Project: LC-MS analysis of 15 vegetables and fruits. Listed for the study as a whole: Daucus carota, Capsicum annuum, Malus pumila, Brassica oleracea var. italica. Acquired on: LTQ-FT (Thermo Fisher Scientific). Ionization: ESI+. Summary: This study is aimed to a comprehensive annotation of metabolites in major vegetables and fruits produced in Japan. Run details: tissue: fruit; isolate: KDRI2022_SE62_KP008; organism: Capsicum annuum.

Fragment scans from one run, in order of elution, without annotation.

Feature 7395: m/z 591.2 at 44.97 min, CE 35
M/Z | INTENSITY [%]
249.2 | 33
303.1 | 23
307.1 | 18
308.4 | 25
337.5 | 40
343.3 | 17
358.5 | 17
370.4 | 21
397.4 | 17
417.4 | 40
424.0 | 45
428.6 | 46
447.2 | 18
500.1 | 15
503.6 | 29
519.8 | 30
528.4 | 18
533.4 | 100
537.2 | 19
555.4 | 89
573.2 | 83
574.4 | 31

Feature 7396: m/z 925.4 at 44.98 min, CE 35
M/Z | INTENSITY [%]
848.8 | 5
865.5 | 100
866.3 | 4
917.3 | 7

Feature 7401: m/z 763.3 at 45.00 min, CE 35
M/Z | INTENSITY [%]
283.2 | 31
310.9 | 31
344.0 | 61
368.2 | 25
397.2 | 25
435.3 | 32
455.4 | 71
567.6 | 34
574.1 | 23
584.3 | 46
601.2 | 34
602.3 | 43
610.1 | 59
612.1 | 33
678.4 | 68
698.8 | 25
709.3 | 44
713.9 | 61
732.5 | 52
746.4 | 100
750.2 | 63
763.5 | 29

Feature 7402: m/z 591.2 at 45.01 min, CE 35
M/Z | INTENSITY [%]
232.1 | 9
345.0 | 11
359.9 | 47
394.0 | 100
410.9 | 21
425.4 | 22
426.4 | 40
428.3 | 42
429.3 | 54
519.2 | 30
527.2 | 14
545.7 | 34
573.1 | 70
577.2 | 79

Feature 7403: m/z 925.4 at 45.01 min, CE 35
M/Z | INTENSITY [%]
865.5 | 100
917.6 | 5

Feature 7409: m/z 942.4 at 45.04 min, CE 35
M/Z | INTENSITY [%]
697.6 | 48
865.6 | 100
898.1 | 51
924.0 | 70

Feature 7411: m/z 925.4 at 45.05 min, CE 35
M/Z | INTENSITY [%]
821.6 | 6
865.6 | 100
883.5 | 9

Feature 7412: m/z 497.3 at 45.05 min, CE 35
M/Z | INTENSITY [%]
189.2 | 6
203.2 | 9
205.0 | 25
221.1 | 9
225.1 | 5
253.2 | 11
263.5 | 5
271.1 | 9
275.2 | 6
281.1 | 7
299.1 | 46
316.3 | 6
317.2 | 46
334.4 | 13
335.2 | 33
365.3 | 5
383.3 | 9
407.2 | 14
425.1 | 16
443.3 | 30
461.2 | 80
479.1 | 100

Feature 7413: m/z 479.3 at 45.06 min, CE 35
M/Z | INTENSITY [%]
187.1 | 6
189.1 | 6
201.1 | 5
203.1 | 5
225.2 | 4
253.1 | 11
271.2 | 11
281.2 | 22
299.2 | 60
317.2 | 38
407.3 | 7
425.3 | 10
443.2 | 29
461.2 | 100

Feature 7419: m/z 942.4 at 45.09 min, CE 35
M/Z | INTENSITY [%]
417.3 | 32
890.1 | 100
914.6 | 25

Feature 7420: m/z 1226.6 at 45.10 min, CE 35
M/Z | INTENSITY [%]
432.3 | 4
450.3 | 8
468.2 | 100
614.4 | 15
1062.4 | 5
1064.6 | 8
1080.6 | 30
1208.5 | 28

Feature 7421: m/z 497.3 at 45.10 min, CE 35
M/Z | INTENSITY [%]
172.1 | 9
187.2 | 12
213.4 | 7
215.2 | 7
220.9 | 18
242.9 | 7
247.4 | 12
281.4 | 9
299.2 | 10
301.1 | 22
305.2 | 9
317.4 | 54
351.1 | 11
365.4 | 13
376.5 | 10
414.6 | 15
435.3 | 7
443.8 | 7
451.3 | 11
461.0 | 33
479.1 | 100
480.2 | 6

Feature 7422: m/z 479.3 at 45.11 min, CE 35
M/Z | INTENSITY [%]
187.1 | 4
189.0 | 5
201.2 | 5
203.1 | 5
253.1 | 13
271.2 | 12
281.2 | 19
299.1 | 56
317.2 | 34
425.3 | 11
443.3 | 28
461.2 | 100

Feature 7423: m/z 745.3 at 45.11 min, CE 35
M/Z | INTENSITY [%]
300.9 | 22
306.1 | 16
317.0 | 16
353.4 | 17
387.2 | 46
409.2 | 15
517.2 | 13
561.2 | 21
564.3 | 17
565.1 | 46
582.7 | 13
595.3 | 14
613.2 | 14
629.6 | 12
630.7 | 16
668.4 | 24
692.7 | 13
706.6 | 15
716.8 | 52
718.9 | 39
727.3 | 22
745.5 | 100

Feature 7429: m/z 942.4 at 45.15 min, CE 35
M/Z | INTENSITY [%]
649.5 | 30
746.0 | 40
761.0 | 53
871.8 | 94
898.6 | 64
924.1 | 27
942.6 | 100

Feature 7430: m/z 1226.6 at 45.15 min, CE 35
M/Z | INTENSITY [%]
432.3 | 5
450.3 | 11
466.3 | 5
468.2 | 100
596.4 | 5
614.3 | 15
918.4 | 5
1062.4 | 5
1064.5 | 7
1080.5 | 29
1208.5 | 28

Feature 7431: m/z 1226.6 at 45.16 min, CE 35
M/Z | INTENSITY [%]
432.3 | 5
450.2 | 8
468.2 | 100
469.2 | 12
596.2 | 5
614.3 | 11
1062.5 | 6
1064.5 | 8
1080.5 | 28
1081.6 | 10
1208.5 | 19
1209.5 | 8

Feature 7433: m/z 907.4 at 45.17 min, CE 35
M/Z | INTENSITY [%]
325.0 | 43
342.2 | 13
345.4 | 14
406.2 | 71
489.5 | 15
572.6 | 25
602.2 | 11
607.9 | 16
727.4 | 31
728.5 | 100
746.1 | 11
762.4 | 13
763.2 | 15
821.1 | 47
826.8 | 13
840.1 | 34
858.7 | 78
876.2 | 34
879.4 | 19
884.3 | 35
890.5 | 23
897.0 | 28

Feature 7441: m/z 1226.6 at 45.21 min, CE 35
M/Z | INTENSITY [%]
450.2 | 9
466.1 | 5
468.3 | 100
596.2 | 4
614.4 | 15
772.4 | 4
918.6 | 5
922.2 | 4
1062.5 | 7
1064.5 | 9
1080.4 | 32
1208.5 | 22

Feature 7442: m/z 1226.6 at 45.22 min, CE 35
M/Z | INTENSITY [%]
432.3 | 6
450.3 | 10
466.1 | 5
468.2 | 100
469.3 | 10
596.3 | 5
614.3 | 14
922.3 | 4
1062.5 | 6
1064.4 | 6
1080.5 | 26
1081.5 | 11
1208.5 | 22
1209.6 | 9

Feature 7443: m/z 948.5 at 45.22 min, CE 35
M/Z | INTENSITY [%]
306.2 | 4
450.2 | 16
466.3 | 9
468.3 | 100
612.4 | 4
630.2 | 11
768.4 | 5
785.2 | 5
786.4 | 54
903.4 | 7
904.5 | 11
930.6 | 13

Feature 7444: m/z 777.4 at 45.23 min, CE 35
M/Z | INTENSITY [%]
710.0 | 4
745.5 | 4
751.7 | 100
758.9 | 12
759.5 | 4

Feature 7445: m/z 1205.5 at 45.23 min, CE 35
M/Z | INTENSITY [%]
458.5 | 51
476.2 | 15
569.5 | 30
776.1 | 73
789.3 | 39
808.4 | 31
820.9 | 19
953.3 | 27
954.9 | 86
1102.6 | 100

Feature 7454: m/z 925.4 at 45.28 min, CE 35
M/Z | INTENSITY [%]
306.3 | 23
358.2 | 49
373.4 | 20
398.1 | 71
441.5 | 75
458.6 | 89
488.4 | 44
500.8 | 100
555.7 | 32
653.6 | 72
697.4 | 50
781.9 | 88
785.1 | 74

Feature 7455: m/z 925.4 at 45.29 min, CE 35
M/Z | INTENSITY [%]
321.1 | 34
354.2 | 20
416.0 | 49
436.2 | 19
463.0 | 17
592.0 | 41
615.5 | 15
697.4 | 92
720.4 | 29
725.4 | 41
726.4 | 27
743.3 | 18
764.7 | 19
788.1 | 14
795.7 | 20
803.0 | 59
856.1 | 41
872.9 | 25
893.2 | 76
908.4 | 62
912.2 | 28
914.9 | 100

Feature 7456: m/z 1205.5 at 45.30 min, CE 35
M/Z | INTENSITY [%]
445.1 | 43
747.3 | 24
891.4 | 22
960.5 | 15
974.5 | 14
978.3 | 11
1054.4 | 100
1057.4 | 34
1161.4 | 26
1188.5 | 46

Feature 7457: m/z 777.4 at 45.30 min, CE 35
M/Z | INTENSITY [%]
287.2 | 4
433.5 | 5
451.1 | 5
472.2 | 4
590.0 | 4
597.3 | 6
608.7 | 5
614.0 | 4
614.9 | 11
630.5 | 5
641.4 | 6
642.7 | 4
676.7 | 4
712.0 | 8
714.2 | 9
717.5 | 8
733.6 | 6
744.0 | 14
751.7 | 100
752.9 | 21
759.0 | 28
761.9 | 16

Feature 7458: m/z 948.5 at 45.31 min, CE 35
M/Z | INTENSITY [%]
306.1 | 5
450.2 | 14
466.2 | 9
468.2 | 100
630.4 | 8
786.4 | 48
903.3 | 7
904.3 | 8
930.5 | 9

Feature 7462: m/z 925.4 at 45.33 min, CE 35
M/Z | INTENSITY [%]
486.5 | 26
503.0 | 68
634.3 | 45
674.4 | 29
675.0 | 18
696.3 | 25
697.4 | 100
714.4 | 19
731.9 | 91
907.4 | 54
925.6 | 75

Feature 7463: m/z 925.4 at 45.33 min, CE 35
M/Z | INTENSITY [%]
294.1 | 26
417.2 | 22
440.2 | 43
549.2 | 18
572.6 | 23
578.7 | 68
587.3 | 26
588.0 | 41
609.4 | 15
675.1 | 89
678.6 | 49
697.6 | 100
704.1 | 50
761.3 | 25
764.5 | 75
779.3 | 32
830.3 | 58
846.9 | 38
882.5 | 41
890.1 | 21
907.1 | 14
908.5 | 89
